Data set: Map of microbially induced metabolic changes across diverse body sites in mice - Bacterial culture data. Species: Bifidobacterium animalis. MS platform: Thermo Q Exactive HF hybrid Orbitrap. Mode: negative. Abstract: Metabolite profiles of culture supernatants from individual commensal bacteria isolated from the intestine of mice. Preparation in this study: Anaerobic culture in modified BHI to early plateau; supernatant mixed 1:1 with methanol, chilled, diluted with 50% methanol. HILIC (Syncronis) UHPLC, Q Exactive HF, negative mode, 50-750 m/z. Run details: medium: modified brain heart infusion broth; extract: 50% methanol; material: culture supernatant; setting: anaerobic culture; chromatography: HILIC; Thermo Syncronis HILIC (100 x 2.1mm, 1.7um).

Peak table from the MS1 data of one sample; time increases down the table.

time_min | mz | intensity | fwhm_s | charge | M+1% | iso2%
8.70 | 102.932 | 8.1e4 | 24 | - | - | -
8.70 | 117.919 | 7.3e4 | 7 | - | - | -
8.70 | 142.928 | 7.0e4 | 7 | - | - | -
8.70 | 174.925 | 2.3e4 | 5 | - | - | -
8.70 | 163.897 | 1.8e4 | 4 | - | - | -
8.70 | 102.988 | 1.5e4 | 3 | - | - | -
8.70 | 160.935 | 1.5e4 | 5 | - | - | -
8.70 | 245.946 | 1.3e4 | 7 | - | - | -
8.70 | 202.957 | 1.3e4 | 15 | - | - | -
8.70 | 157.900 | 1.0e4 | 6 | - | - | -
8.72 | 302.145 | 3.2e4 | 3 | - | - | -
8.72 | 361.171 | 2.6e4 | 3 | - | - | -
8.72 | 157.967 | 1.7e4 | 6 | - | - | -
8.73 | 301.161 | 9.8e4 | 3 | - | - | -
8.73 | 331.161 | 6.4e4 | 3 | - | - | -
8.73 | 273.155 | 6.1e4 | 3 | - | - | -
8.73 | 345.176 | 2.7e4 | 5 | - | - | -
8.73 | 375.187 | 1.3e4 | 4 | - | - | -
8.73 | 540.169 | 1.1e4 | 4 | - | - | -
8.74 | 621.198 | 2.2e4 | 4 | - | - | -
8.74 | 210.949 | 1.3e4 | 3 | - | - | -
8.74 | 228.063 | 1.1e4 | 4 | - | - | -
8.74 | 492.292 | 1.1e4 | 6 | - | - | -
8.75 | 243.930 | 3.3e4 | 4 | - | - | -
8.75 | 395.239 | 1.7e4 | 4 | - | - | -
8.75 | 288.130 | 1.3e4 | 4 | - | - | -
8.77 | 142.974 | 1.1e5 | 6 | - | - | -
8.77 | 194.899 | 1.0e5 | 3 | - | - | -
8.77 | 229.936 | 6.4e4 | 5 | - | - | -
8.77 | 88.988 | 6.2e4 | 4 | - | - | -
8.77 | 216.927 | 6.1e4 | 5 | - | - | -
8.77 | 292.922 | 5.0e4 | 3 | - | - | -
8.77 | 347.155 | 4.4e4 | 3 | - | - | -
8.77 | 198.892 | 4.1e4 | 3 | - | - | -
8.77 | 226.829 | 4.0e4 | 4 | - | - | -
8.77 | 129.019 | 4.0e4 | 6 | - | - | -
8.77 | 296.819 | 3.4e4 | 3 | - | - | -
8.77 | 188.941 | 3.4e4 | 5 | - | - | -
8.77 | 260.124 | 2.9e4 | 3 | - | - | -
8.77 | 145.014 | 2.4e4 | 6 | - | - | -
8.77 | 203.103 | 2.4e4 | 3 | - | - | -
8.77 | 504.145 | 2.4e4 | 5 | 1 | 22 | -
8.77 | 241.891 | 2.3e4 | 6 | - | - | -
8.77 | 180.930 | 2.3e4 | 6 | - | - | -
8.77 | 287.993 | 2.3e4 | 4 | - | - | -
8.77 | 185.946 | 2.0e4 | 3 | - | - | -
8.77 | 237.896 | 1.8e4 | 3 | - | - | -
8.77 | 382.074 | 1.7e4 | 6 | - | - | -
8.77 | 186.933 | 1.6e4 | 6 | - | - | -
8.77 | 375.150 | 1.6e4 | 3 | - | - | -
8.77 | 251.876 | 1.4e4 | 4 | - | - | -
8.77 | 386.275 | 1.4e4 | 3 | - | - | -
8.77 | 224.881 | 1.4e4 | 3 | - | - | -
8.77 | 314.904 | 1.3e4 | 3 | - | - | -
8.77 | 227.936 | 1.2e4 | 4 | - | - | -
8.77 | 119.975 | 1.2e4 | 7 | - | - | -
8.77 | 157.930 | 1.2e4 | 5 | - | - | -
8.77 | 390.868 | 1.1e4 | 5 | - | - | -
8.78 | 112.040 | 6.1e4 | 6 | 1 | 6 | -
8.78 | 278.897 | 4.0e4 | 4 | - | - | -
8.78 | 216.853 | 3.4e4 | 6 | - | - | -
8.78 | 80.963 | 2.2e4 | 3 | - | - | -
8.78 | 149.045 | 1.9e4 | 7 | - | - | -
8.78 | 402.197 | 1.8e4 | 3 | - | - | -
8.78 | 133.014 | 1.6e4 | 6 | - | - | -
8.78 | 229.951 | 1.5e4 | 26 | - | - | -
8.78 | 132.946 | 1.3e4 | 6 | - | - | -
8.78 | 333.998 | 1.2e4 | 6 | - | - | -
8.78 | 306.967 | 1.2e4 | 5 | - | - | -
8.78 | 179.883 | 1.2e4 | 3 | - | - | -
8.78 | 288.107 | 1.1e4 | 8 | - | - | -
8.78 | 180.921 | 1.1e4 | 4 | - | - | -
8.78 | 217.853 | 1.1e4 | 4 | - | - | -
8.78 | 186.964 | 1.1e4 | 4 | - | - | -
8.79 | 61.988 | 9.2e4 | 8 | - | - | -
8.79 | 208.916 | 7.7e4 | 4 | - | - | -
8.79 | 251.912 | 7.0e4 | 5 | - | - | -
8.79 | 190.017 | 5.9e4 | 6 | - | - | -
8.79 | 515.317 | 2.5e4 | 3 | - | - | -
8.79 | 403.134 | 2.2e4 | 6 | 1 | 20 | -
8.79 | 550.189 | 1.7e4 | 4 | 2 | 61 | -
8.79 | 549.177 | 1.7e4 | 2 | - | - | -
8.79 | 400.266 | 1.2e4 | 2 | - | - | -
8.79 | 310.878 | 1.0e4 | 4 | - | - | -
8.80 | 165.018 | 9.0e4 | 7 | 1 | 7 | -
8.80 | 275.123 | 8.2e4 | 3 | - | - | -
8.80 | 178.948 | 6.7e4 | 7 | - | - | -
8.80 | 296.064 | 6.5e4 | 7 | 1 | 9 | 28
8.80 | 137.035 | 5.8e4 | 88 | 1 | 5 | -
8.80 | 57.975 | 5.1e4 | 6 | - | - | -
8.80 | 242.942 | 4.1e4 | 8 | - | - | -
8.80 | 304.912 | 3.8e4 | 5 | - | - | -
8.80 | 215.066 | 2.7e4 | 7 | - | - | -
8.80 | 531.192 | 2.3e4 | 6 | 1 | 16 | -
8.80 | 101.024 | 1.8e4 | 8 | - | - | -
8.80 | 135.970 | 1.7e4 | 12 | - | - | -
8.80 | 503.208 | 1.7e4 | 2 | - | - | -
8.80 | 248.908 | 1.6e4 | 5 | - | - | -
8.81 | 117.928 | 9.9e4 | 81 | 1 | 7 | -
8.81 | 195.905 | 1.3e4 | 7 | - | - | -
8.82 | 282.156 | 7.0e4 | 3 | - | - | -
8.82 | 171.910 | 6.8e4 | 13 | - | - | -
8.82 | 114.934 | 4.4e4 | 57 | - | - | -
8.85 | 273.192 | 2.6e4 | 2 | - | - | -
8.85 | 301.198 | 1.3e4 | 3 | - | - | -
8.85 | 398.250 | 1.2e4 | 3 | - | - | -
8.89 | 134.864 | 9.3e4 | 3 | - | - | -
8.89 | 134.865 | 5.7e4 | 7 | - | - | -
8.89 | 160.841 | 4.0e4 | 4 | - | - | -
8.89 | 162.838 | 3.7e4 | 4 | - | - | -
8.89 | 136.862 | 3.6e4 | 3 | - | - | -
8.89 | 97.931 | 2.0e4 | 5 | - | - | -
8.90 | 530.292 | 1.3e4 | 3 | - | - | -
8.91 | 145.931 | 4.1e4 | 20 | - | - | -
8.91 | 273.977 | 1.8e4 | 25 | - | - | -
8.93 | 243.967 | 9.4e4 | 22 | - | - | -
8.93 | 202.957 | 1.5e4 | 17 | - | - | -
8.93 | 245.946 | 1.5e4 | 48 | - | - | -
8.94 | 188.949 | 2.6e4 | 16 | - | - | -
8.94 | 173.962 | 1.2e4 | 33 | - | - | -
8.96 | 100.926 | 5.7e4 | 9 | 1 | 7 | -
8.96 | 160.935 | 1.8e4 | 86 | - | - | -
8.96 | 175.957 | 1.3e4 | 25 | - | - | -
8.96 | 244.967 | 1.1e4 | 16 | - | - | -
8.98 | 100.952 | 2.3e4 | 8 | - | - | -
8.98 | 115.943 | 2.0e4 | 21 | - | - | -
8.99 | 578.686 | 2.9e4 | 7 | 2 | 49 | -
8.99 | 117.924 | 2.3e4 | 58 | - | - | -
8.99 | 115.897 | 1.9e4 | 26 | - | - | -
8.99 | 157.967 | 1.9e4 | 40 | - | - | -
9.00 | 146.927 | 1.8e4 | 14 | - | - | -
9.00 | 172.946 | 1.6e4 | 22 | - | - | -
9.00 | 119.924 | 1.3e4 | 17 | - | - | -
9.00 | 569.681 | 1.0e4 | 11 | - | - | -
9.01 | 116.035 | 3.1e4 | 11 | - | - | -
9.01 | 100.914 | 2.3e4 | 11 | - | - | -
9.03 | 100.926 | 5.3e4 | 3 | - | - | -
9.03 | 100.952 | 2.2e4 | 4 | - | - | -
9.05 | 132.867 | 6.6e4 | 13 | - | - | -
9.05 | 102.937 | 1.9e4 | 24 | - | - | -
9.05 | 144.890 | 1.0e4 | 49 | - | - | -
9.06 | 117.919 | 8.5e4 | 24 | - | - | -
9.06 | 183.933 | 6.3e4 | 48 | 1 | 4 | -
9.09 | 102.932 | 9.7e4 | 78 | 1 | 2 | -
9.10 | 115.897 | 2.0e4 | 22 | - | - | -
9.11 | 100.952 | 2.3e4 | 12 | - | - | -
9.11 | 286.094 | 1.2e4 | 63 | - | - | -
9.13 | 146.921 | 5.3e4 | 55 | 1 | 10 | -
9.13 | 97.931 | 3.1e4 | 24 | - | - | -
9.15 | 100.914 | 2.2e4 | 10 | - | - | -
9.15 | 193.926 | 1.8e4 | 27 | - | - | -
9.17 | 155.873 | 1.2e4 | 44 | - | - | -
9.18 | 100.926 | 6.4e4 | 5 | - | - | -
9.20 | 116.035 | 3.4e4 | 7 | - | - | -
9.20 | 145.926 | 2.2e4 | 80 | - | - | -
9.20 | 146.927 | 2.0e4 | 15 | - | - | -
9.22 | 142.928 | 1.0e5 | 86 | - | - | -
9.24 | 144.955 | 1.1e4 | 57 | - | - | -
9.27 | 83.930 | 1.6e4 | 25 | - | - | -
9.32 | 96.969 | 9.9e4 | 15 | - | - | -
9.32 | 102.937 | 2.0e4 | 52 | - | - | -
9.33 | 117.919 | 7.8e4 | 32 | - | - | -
9.33 | 100.926 | 6.1e4 | 3 | - | - | -
9.33 | 119.924 | 1.4e4 | 14 | - | - | -
9.34 | 100.914 | 2.1e4 | 8 | - | - | -
9.34 | 115.944 | 1.8e4 | 27 | - | - | -
9.35 | 128.928 | 3.4e4 | 89 | - | - | -
9.35 | 129.936 | 3.2e4 | 106 | - | - | -
9.35 | 97.931 | 2.8e4 | 7 | - | - | -
9.35 | 224.802 | 1.9e4 | 86 | - | - | -
9.35 | 158.900 | 1.3e4 | 32 | - | - | -
9.37 | 331.106 | 2.1e4 | 8 | - | - | -
9.37 | 136.892 | 1.6e4 | 91 | - | - | -
9.39 | 119.924 | 1.5e4 | 23 | - | - | -
9.41 | 116.035 | 3.2e4 | 5 | 1 | 7 | -
9.42 | 100.926 | 6.2e4 | 13 | - | - | -
9.42 | 101.924 | 1.6e4 | 70 | - | - | -
9.43 | 144.891 | 1.1e4 | 42 | - | - | -
9.44 | 189.920 | 2.9e4 | 80 | - | - | -
9.44 | 137.891 | 1.9e4 | 82 | - | - | -
9.46 | 100.914 | 2.2e4 | 9 | - | - | -
9.47 | 146.927 | 2.0e4 | 14 | - | - | -
9.49 | 100.914 | 2.0e4 | 11 | - | - | -
9.51 | 179.055 | 3.5e4 | 4 | - | - | -
9.52 | 174.925 | 1.4e4 | 118 | - | - | -
9.53 | 116.035 | 3.5e4 | 9 | 1 | 6 | -
9.56 | 100.914 | 1.8e4 | 4 | - | - | -
9.57 | 96.969 | 5.5e4 | 9 | - | - | -
9.57 | 97.931 | 2.8e4 | 14 | - | - | -
9.58 | 100.926 | 4.8e4 | 3 | - | - | -
9.58 | 101.941 | 2.9e4 | 55 | - | - | -
9.60 | 134.896 | 1.2e4 | 5 | - | - | -
9.61 | 100.926 | 6.0e4 | 8 | - | - | -
9.62 | 115.897 | 1.6e4 | 21 | - | - | -
9.63 | 132.900 | 3.2e4 | 89 | - | - | -
9.66 | 312.835 | 3.8e4 | 66 | - | - | -
9.66 | 100.952 | 1.9e4 | 5 | - | - | -
9.66 | 146.927 | 1.6e4 | 51 | - | - | -
9.70 | 97.931 | 2.3e4 | 23 | - | - | -
9.70 | 145.931 | 2.0e4 | 8 | - | - | -
